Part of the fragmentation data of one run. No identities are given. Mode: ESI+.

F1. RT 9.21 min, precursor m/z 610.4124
87.048 45
115.078 45
117.095 100
133.088 66
157.124 40
175.137 61
233.178 31
255.163 26
313.201 33
333.155 27
355.073 58
356.067 26
389.249 40
410.237 27
439.262 29
447.292 58
505.337 37
563.372 35

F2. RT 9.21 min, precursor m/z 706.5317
87.049 27
99.084 20
108.090 34
115.079 30
117.095 43
133.089 13
157.126 21
175.136 35
184.077 32
233.177 20
649.427 35
649.765 26
650.099 17
702.794 26
703.124 98
703.456 100
703.792 43
704.122 18

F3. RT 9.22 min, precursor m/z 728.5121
99.085 32
108.090 37
115.078 43
117.094 100
133.089 50
157.125 42
175.136 62
177.115 35
233.178 47
389.251 44
447.295 76
505.333 63
563.376 42
621.416 44
668.448 42
673.772 33
679.460 39
726.793 75

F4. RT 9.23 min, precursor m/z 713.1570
87.048 50
89.065 34
115.078 54
117.094 100
133.089 55
157.126 34
175.135 74
177.116 41
233.177 47
313.198 35
389.250 54
447.292 86
505.333 61
563.378 59
621.418 32
653.440 33
653.772 34
679.464 33

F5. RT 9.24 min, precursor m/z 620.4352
87.049 38
99.084 51
115.080 44
117.095 100
133.089 77
175.136 47
233.176 40
389.256 51
447.297 45
465.270 40
475.993 35
477.990 49
505.339 37
523.312 48
540.007 99
558.013 43
581.348 37
617.394 37

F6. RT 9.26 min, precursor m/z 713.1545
89.063 54
99.085 64
115.079 62
117.095 100
133.088 94
144.081 38
157.127 57
175.137 64
177.115 40
233.178 57
389.252 48
447.291 70
505.330 58
563.379 52
621.419 38
653.448 38
659.091 43
710.452 42

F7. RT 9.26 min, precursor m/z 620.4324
87.048 43
99.085 49
117.095 100
133.089 41
157.127 36
175.135 57
233.178 35
313.205 29
349.184 30
389.249 39
447.292 35
465.266 35
477.989 39
505.336 29
523.306 35
540.005 76
558.018 42
581.353 38

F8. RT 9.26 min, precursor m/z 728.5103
99.085 48
115.077 45
117.094 100
133.089 48
157.124 73
175.135 78
233.178 69
389.251 59
447.290 66
505.337 69
563.380 68
621.426 53
668.118 63
668.451 76
673.443 44
673.772 45
725.466 46
726.798 60

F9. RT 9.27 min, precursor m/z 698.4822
87.049 40
99.085 48
117.094 100
133.089 78
157.126 45
175.136 80
177.116 51
349.185 52
461.289 32
637.406 34
644.084 32
644.423 33
695.445 61
695.775 42
695.967 45
696.219 89
696.467 91
696.718 43

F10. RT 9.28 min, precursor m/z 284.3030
69.074 52
70.070 93
83.090 40
84.085 91
95.088 30
266.286 100
267.291 33

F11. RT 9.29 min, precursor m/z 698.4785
87.048 32
89.063 31
99.083 33
115.079 35
117.094 100
133.088 54
157.122 35
175.137 61
177.115 32
184.073 37
447.292 32
579.372 34
695.447 71
695.972 57
696.218 70
696.468 89
696.728 39
696.970 44

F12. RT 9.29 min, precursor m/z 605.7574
87.049 48
99.084 69
117.095 100
133.090 40
157.124 57
175.136 77
331.210 41
363.197 38
389.248 83
421.241 55
429.282 35
447.293 51
479.291 63
505.337 84
537.325 48
563.377 43
595.370 47
603.399 55

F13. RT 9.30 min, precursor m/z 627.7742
87.047 28
99.084 24
117.095 87
133.089 26
175.138 46
313.201 25
349.185 31
371.239 23
389.248 49
407.219 27
447.289 55
505.331 52
563.372 32
605.402 43
624.733 77
625.072 100
625.403 83
625.740 23

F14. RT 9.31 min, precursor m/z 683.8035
87.049 46
99.083 34
115.076 44
117.095 100
133.090 74
157.125 39
175.136 82
391.231 34
405.248 38
435.258 33
447.291 35
449.272 31
477.309 35
628.767 36
629.425 34
680.762 52
681.103 55
681.448 54

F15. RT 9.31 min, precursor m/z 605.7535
87.050 52
99.085 43
115.078 35
117.094 100
157.122 41
175.138 44
305.160 32
313.201 37
389.253 57
421.240 35
447.295 72
479.280 46
505.333 72
537.322 53
551.340 32
563.378 40
595.375 42
603.408 47

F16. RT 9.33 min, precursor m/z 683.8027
87.048 65
89.064 61
99.084 70
115.078 37
117.094 100
133.089 66
157.125 61
175.135 96
389.251 40
393.213 41
447.287 35
505.333 46
607.395 38
628.760 51
629.094 37
629.412 34
681.100 41
681.436 35

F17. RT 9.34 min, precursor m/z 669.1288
87.048 37
89.064 40
108.089 49
115.080 48
117.093 100
133.089 50
157.124 51
175.136 80
177.114 52
233.177 32
389.252 33
435.255 31
447.291 40
505.296 31
666.083 50
666.429 92
666.759 52
667.427 45

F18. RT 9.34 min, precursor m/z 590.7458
87.047 34
108.090 36
115.078 53
117.094 71
157.123 41
175.135 44
331.208 33
377.214 31
389.250 57
435.261 47
447.293 60
493.301 39
505.335 46
563.379 34
587.878 82
588.133 100
588.380 50
588.630 32

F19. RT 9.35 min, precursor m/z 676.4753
87.047 15
99.084 13
115.078 13
117.094 31
133.089 23
157.124 12
175.135 29
177.116 13
447.295 16
549.351 17
563.376 15
620.078 15
654.442 14
673.436 89
673.769 100
674.104 75
674.436 40
674.771 15

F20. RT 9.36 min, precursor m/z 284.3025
69.075 31
70.069 18
81.075 19
83.091 47
84.085 62
96.086 13
97.106 32
98.101 22
140.147 13
154.164 15
228.900 14
266.285 100
267.292 17

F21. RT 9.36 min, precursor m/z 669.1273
87.048 41
89.065 34
99.085 50
115.079 58
117.094 100
133.089 62
157.127 43
175.134 69
177.116 46
233.179 40
371.245 39
437.238 45
447.292 51
505.331 29
553.320 33
563.374 38
621.422 35
666.096 27

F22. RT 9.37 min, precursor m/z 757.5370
99.084 40
115.078 30
117.094 100
133.089 48
157.124 45
175.135 66
177.117 29
233.177 44
389.253 58
447.291 58
505.335 49
563.375 46
621.418 40
679.459 28
698.126 43
698.462 53
698.793 39
699.131 30

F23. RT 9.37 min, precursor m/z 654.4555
87.048 74
89.064 44
99.084 31
115.080 35
117.095 100
133.089 37
144.080 24
157.127 27
175.136 79
233.176 30
389.249 34
447.296 35
535.348 24
565.352 24
567.334 25
639.398 30
651.421 34
651.750 34

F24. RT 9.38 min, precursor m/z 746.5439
99.084 22
115.079 25
117.094 57
157.108 16
157.124 24
175.136 53
233.178 29
313.201 19
331.210 23
389.254 52
447.294 65
448.297 18
505.336 47
563.376 56
621.419 37
679.458 38
737.503 22
744.849 100

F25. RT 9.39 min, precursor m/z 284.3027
70.067 28
81.074 17
83.090 53
84.085 100
97.104 21
266.286 71
267.285 16

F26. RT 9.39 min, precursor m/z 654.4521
87.048 41
115.079 56
117.094 100
133.090 45
157.124 28
175.136 80
177.115 43
233.178 46
389.255 33
393.211 28
447.295 37
451.253 30
505.333 48
509.296 29
563.372 34
567.334 29
625.381 36
651.421 44

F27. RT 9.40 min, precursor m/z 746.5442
99.084 24
115.079 27
117.094 66
157.106 23
157.126 34
175.136 55
186.126 27
233.177 32
331.212 25
389.253 66
447.292 70
448.297 24
505.334 79
563.375 57
621.418 45
679.462 49
737.502 32
744.848 100

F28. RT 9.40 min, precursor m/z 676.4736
89.064 47
115.078 43
117.094 98
157.125 42
175.135 59
389.251 51
437.237 47
447.295 66
505.336 47
563.379 48
654.102 60
654.437 56
654.767 56
669.406 43
673.435 100
673.769 85
674.106 74
674.437 58

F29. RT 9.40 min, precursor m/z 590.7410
87.048 40
103.042 80
117.094 100
175.135 39
255.159 42
389.250 91
395.234 41
419.227 47
424.253 66
447.290 72
453.277 53
482.802 41
505.338 39
563.370 36
587.556 36
587.883 77
588.133 63
588.382 87

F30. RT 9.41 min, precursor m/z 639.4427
87.047 34
99.085 49
115.078 38
117.094 97
133.089 58
157.125 46
175.135 54
233.176 37
313.200 29
389.253 47
407.227 46
447.296 45
563.373 33
635.916 100
636.164 48
637.427 74
637.682 84
637.932 52

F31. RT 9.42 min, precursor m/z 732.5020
87.048 57
99.083 42
108.089 63
115.078 53
117.094 100
137.111 34
157.126 59
175.136 94
177.116 31
233.177 58
282.283 35
554.516 80
572.528 37
678.109 43
678.438 31
728.995 49
729.501 60
729.803 31

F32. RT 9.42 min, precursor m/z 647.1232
89.063 17
99.085 17
115.079 21
117.095 45
133.089 29
175.135 32
233.178 20
349.184 24
389.247 31
447.292 43
476.295 17
505.331 32
563.373 21
621.413 20
644.086 89
644.419 100
644.754 52
645.087 42

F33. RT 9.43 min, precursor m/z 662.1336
87.049 44
117.094 84
175.136 73
382.225 44
389.249 68
393.210 47
447.293 60
469.288 41
505.335 51
563.379 44
639.422 55
639.759 45
658.758 49
659.091 100
659.430 99
659.692 61
659.756 52
659.944 50

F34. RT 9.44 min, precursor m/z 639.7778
87.048 50
115.078 52
117.095 85
133.090 59
175.136 100
177.115 44
233.177 46
349.186 64
389.252 54
407.226 44
447.294 72
505.334 53
563.384 53
621.419 50
637.420 74
637.678 97
637.936 98
638.185 56

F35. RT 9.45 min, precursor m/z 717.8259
87.048 32
115.079 47
117.095 100
133.090 62
157.126 48
175.136 65
177.115 41
233.177 37
377.218 28
447.287 28
461.293 26
493.302 25
505.326 32
563.380 25
663.437 55
714.793 26
715.121 34
715.464 30

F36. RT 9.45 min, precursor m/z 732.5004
87.048 56
99.083 57
108.090 40
115.080 43
117.094 100
133.089 51
137.109 40
157.126 31
175.135 94
233.178 48
447.291 28
505.337 40
563.379 29
678.110 43
678.445 49
678.774 49
729.001 54
729.495 41

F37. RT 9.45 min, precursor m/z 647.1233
99.085 31
117.094 83
133.089 43
175.133 50
177.116 27
233.179 32
349.184 32
360.215 26
389.246 69
418.254 26
447.291 84
505.325 54
563.370 50
621.419 38
644.086 100
644.419 84
644.757 77
645.091 40

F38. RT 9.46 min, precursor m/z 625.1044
87.047 4
99.084 4
115.079 8
117.095 10
133.089 5
157.125 7
175.135 8
389.256 5
421.242 4
447.292 9
479.288 6
505.337 6
537.325 5
540.005 9
595.367 5
621.421 4
622.029 100
623.032 18

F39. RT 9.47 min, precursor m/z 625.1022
87.048 10
89.063 5
99.084 6
108.090 5
115.079 7
117.095 8
133.089 5
175.136 9
389.251 6
447.297 8
477.987 5
479.288 6
505.336 7
537.331 4
540.005 11
621.414 4
622.030 100
623.033 19

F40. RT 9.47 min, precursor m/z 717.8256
87.048 34
89.064 29
99.085 38
115.079 45
117.094 100
133.090 53
157.127 35
166.093 30
175.136 59
233.176 29
447.289 26
505.326 45
637.413 28
663.432 45
663.761 48
667.431 28
702.800 30
703.135 34

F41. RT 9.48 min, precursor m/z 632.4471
89.064 41
115.079 39
117.094 98
133.089 37
157.107 37
175.136 68
305.158 37
363.200 47
367.224 44
389.253 88
425.264 47
447.295 77
454.284 50
505.330 55
629.408 100
629.742 89
630.078 74
630.412 49

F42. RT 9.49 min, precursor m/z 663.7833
87.048 27
99.084 51
108.090 37
115.080 41
117.094 100
133.087 30
175.136 53
233.178 35
389.250 37
447.292 45
505.334 55
563.380 40
621.421 41
639.428 61
639.764 36
640.098 36
661.449 52
661.946 31

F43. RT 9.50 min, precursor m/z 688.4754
87.048 45
99.085 36
115.078 44
117.094 78
133.089 46
175.135 60
177.118 29
233.178 33
447.296 36
505.333 29
637.414 31
684.957 71
685.214 61
685.459 100
685.713 47
685.764 33
686.103 37
686.438 32

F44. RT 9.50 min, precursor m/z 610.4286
87.048 62
99.083 48
108.089 62
115.078 56
117.094 100
133.089 37
157.125 62
175.135 80
313.202 38
377.215 52
389.253 99
391.232 46
435.259 52
447.289 69
493.298 48
505.336 57
551.343 61
563.380 38

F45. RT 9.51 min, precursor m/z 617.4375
99.084 38
117.094 75
133.089 53
175.136 70
233.178 40
313.203 39
319.177 42
331.209 36
389.253 98
409.269 35
432.271 38
447.296 80
461.295 46
505.333 58
614.735 79
615.069 100
615.398 56
615.740 35

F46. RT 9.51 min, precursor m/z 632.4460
115.079 32
117.094 71
157.107 35
157.125 39
175.134 65
305.157 29
371.243 29
389.249 82
425.262 29
447.296 76
454.277 33
483.307 45
505.338 52
563.378 35
610.073 34
629.405 100
629.740 52
630.086 37

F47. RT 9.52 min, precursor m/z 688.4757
87.047 50
89.063 58
99.085 30
115.078 45
117.094 86
133.090 64
175.135 51
177.115 25
377.216 26
389.252 28
403.248 25
634.422 25
681.444 31
684.967 51
685.209 76
685.463 100
685.713 53
686.107 27

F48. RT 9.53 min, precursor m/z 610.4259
87.048 47
99.084 40
108.090 34
117.095 100
133.091 48
157.127 57
175.136 94
233.178 47
313.203 38
331.210 46
377.217 36
381.238 31
389.251 100
447.294 63
448.300 31
493.297 38
505.334 73
563.377 41

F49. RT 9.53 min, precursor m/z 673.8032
87.050 22
89.063 22
99.085 16
115.079 33
117.094 49
133.089 23
157.125 19
175.136 47
177.115 16
388.245 15
421.240 16
447.294 18
563.372 16
670.769 16
671.095 25
671.431 18
671.932 63
672.187 100

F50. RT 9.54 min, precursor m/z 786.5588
99.084 43
117.094 83
157.125 45
175.136 100
233.175 56
389.251 60
447.297 54
505.334 67
563.378 61
621.417 48
679.458 55
726.809 35
732.150 46
732.488 41
732.823 36
737.503 38
766.175 34
766.508 48

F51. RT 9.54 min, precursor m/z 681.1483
87.048 15
89.064 14
115.079 16
117.094 38
133.089 23
157.123 15
175.136 30
177.116 15
389.248 17
447.280 15
505.331 15
624.751 20
625.087 16
678.110 98
678.442 100
678.778 79
679.111 41
679.450 34

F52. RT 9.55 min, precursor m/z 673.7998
87.048 33
89.063 24
99.084 23
108.088 21
115.078 25
117.095 60
133.089 43
157.124 24
175.136 62
233.177 21
389.246 22
393.211 20
447.290 24
449.278 20
505.336 21
671.446 19
671.937 48
672.186 100

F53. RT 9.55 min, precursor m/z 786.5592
99.085 28
117.095 86
157.106 49
175.135 69
186.127 73
233.177 41
313.203 30
389.251 71
447.293 94
505.336 100
563.377 73
621.420 73
679.461 67
737.506 56
738.504 30
766.173 41
766.507 49
766.841 39

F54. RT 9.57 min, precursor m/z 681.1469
87.047 26
89.064 29
115.079 39
117.095 75
133.088 28
175.136 63
389.250 34
393.211 31
440.270 27
447.292 52
505.339 38
563.374 27
659.105 31
678.108 100
678.444 88
678.779 70
679.109 50
679.456 35

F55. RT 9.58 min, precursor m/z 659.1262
87.049 43
89.063 48
99.085 35
115.077 38
117.095 100
133.089 46
157.125 23
175.136 52
233.179 30
349.185 26
389.249 30
405.247 25
419.259 23
435.261 22
447.295 27
468.300 24
639.395 26
656.424 45

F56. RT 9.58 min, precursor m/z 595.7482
99.084 23
103.043 15
115.078 15
117.095 58
142.942 100
157.128 29
175.136 40
313.200 15
331.212 15
371.241 14
389.252 43
390.250 15
391.231 16
447.292 44
449.274 14
505.339 47
521.331 17
563.375 25

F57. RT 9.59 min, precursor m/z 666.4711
87.048 17
89.063 18
99.083 19
117.095 56
133.090 28
157.124 17
175.135 28
233.179 19
389.248 38
447.288 36
505.324 21
563.377 25
639.396 15
663.434 100
663.766 83
664.102 59
664.437 47
664.769 16

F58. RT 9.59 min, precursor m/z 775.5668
99.084 27
115.079 43
117.094 86
157.107 40
175.136 81
186.126 37
233.177 44
313.201 33
331.210 28
389.252 90
447.293 100
448.295 31
505.336 82
506.336 28
563.378 85
621.418 71
679.461 71
737.502 51

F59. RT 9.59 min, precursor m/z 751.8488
87.048 42
99.084 40
108.090 55
115.080 47
117.094 100
133.089 61
137.111 40
157.126 50
175.136 98
233.177 44
389.252 37
438.292 34
447.290 46
505.332 54
563.374 42
697.454 35
697.789 52
698.127 33

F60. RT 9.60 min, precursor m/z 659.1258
87.048 45
89.064 36
99.084 47
115.079 42
117.094 100
133.090 33
157.126 50
175.135 74
313.201 31
349.185 31
389.252 58
407.228 35
419.263 32
447.296 65
505.335 47
563.376 43
621.415 33
639.396 33

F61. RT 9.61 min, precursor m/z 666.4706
89.064 38
99.083 36
117.094 88
175.137 71
233.178 35
349.185 49
360.218 40
389.249 73
407.224 37
447.290 65
505.328 79
563.373 58
621.415 33
644.431 32
663.435 100
663.772 73
664.107 55
664.435 47

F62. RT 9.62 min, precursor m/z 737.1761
87.048 65
99.083 64
115.079 64
117.094 100
133.089 59
157.126 68
175.135 84
233.176 51
447.288 47
682.783 77
683.117 45
683.443 73
695.449 43
711.449 44
734.138 50
734.484 44
734.805 42
735.503 48

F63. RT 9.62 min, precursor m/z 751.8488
87.048 37
99.084 58
108.089 59
115.078 49
117.094 100
133.089 50
137.110 39
157.123 43
175.136 66
233.179 42
389.251 46
447.291 45
505.335 45
563.380 38
621.417 37
697.792 33
737.152 32
737.501 34

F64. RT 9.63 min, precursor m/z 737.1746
87.048 44
99.084 55
108.090 34
115.079 38
117.094 100
133.089 54
157.125 50
175.135 47
177.117 32
233.177 34
447.290 44
505.329 33
682.776 38
683.119 48
683.446 45
733.485 28
734.471 30
735.499 47

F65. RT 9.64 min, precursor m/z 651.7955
117.095 86
133.089 53
175.137 72
313.200 37
363.200 43
389.250 54
425.262 37
447.297 78
454.286 50
505.336 40
648.435 42
648.688 72
648.760 96
648.938 41
649.093 100
649.425 80
649.920 70
650.175 94

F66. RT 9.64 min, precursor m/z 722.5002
87.046 26
89.063 36
99.084 44
115.079 44
117.095 100
133.090 34
157.123 43
175.137 52
177.115 39
233.179 36
667.446 38
668.101 34
668.446 49
668.779 37
673.442 31
711.445 26
719.461 50
719.791 41

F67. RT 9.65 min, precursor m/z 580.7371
87.049 65
89.064 35
99.084 55
115.079 53
157.105 48
157.127 100
164.923 53
175.137 73
331.210 42
389.255 38
419.260 40
447.295 74
505.337 88
535.341 45
563.375 50
578.886 42

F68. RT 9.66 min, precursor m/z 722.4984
87.048 49
89.064 46
99.084 55
115.079 69
117.094 100
133.090 80
157.125 67
175.136 56
177.115 42
349.186 35
410.259 41
477.303 35
483.301 38
667.456 46
668.111 46
668.437 50
719.462 54
720.771 39

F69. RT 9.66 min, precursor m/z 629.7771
87.048 14
108.089 10
115.079 14
117.095 28
157.126 13
175.136 23
377.217 12
389.254 16
435.259 14
447.294 18
449.273 9
468.301 9
493.300 11
505.336 13
626.680 21
626.927 14
627.910 60
628.162 100

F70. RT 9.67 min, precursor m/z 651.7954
117.095 99
175.136 79
363.203 46
389.254 74
447.292 100
454.283 54
505.337 55
563.378 52
621.417 50
648.437 81
648.690 84
648.755 59
648.946 56
649.093 66
649.429 55
649.760 45
649.924 48
650.173 67

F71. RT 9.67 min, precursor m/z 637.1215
87.048 31
115.078 30
117.095 89
133.089 33
175.136 34
377.215 30
389.253 56
403.251 50
409.270 33
432.276 35
438.288 29
447.292 60
490.314 33
505.336 39
634.083 74
634.415 100
634.753 71
635.419 29

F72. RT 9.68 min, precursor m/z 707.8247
87.048 61
89.064 44
99.085 59
108.090 35
115.080 52
117.094 100
133.088 69
157.126 46
175.136 59
177.116 42
233.176 37
377.214 33
391.235 40
405.247 45
653.423 51
704.789 43
705.118 37
705.460 38

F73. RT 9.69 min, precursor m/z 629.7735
87.048 35
108.090 24
117.093 53
157.126 23
175.136 50
233.178 29
331.211 25
377.218 25
389.252 42
435.258 26
447.293 39
493.298 24
505.335 36
563.376 25
621.418 23
626.680 31
627.910 91
628.158 100

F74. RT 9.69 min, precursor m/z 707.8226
87.049 33
89.065 44
99.084 36
115.078 45
117.094 100
133.089 81
157.124 63
175.137 54
177.117 36
233.178 48
389.250 36
477.304 40
505.328 41
653.765 40
654.103 32
695.453 40
704.784 36
705.121 33

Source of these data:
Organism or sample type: Mus musculus
Acquired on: impact
Health: Chagas disease (infected)
Extract: 50% methanol
Treatment: Trypanosoma cruzi infection (CL+Luc)
Infection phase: post
Latitude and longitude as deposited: 32.84 N, 117.26 W
Time: day 3 post-infection
Method: LC-MS C18 positive ESI, maXis Impact
Material: feces
Repository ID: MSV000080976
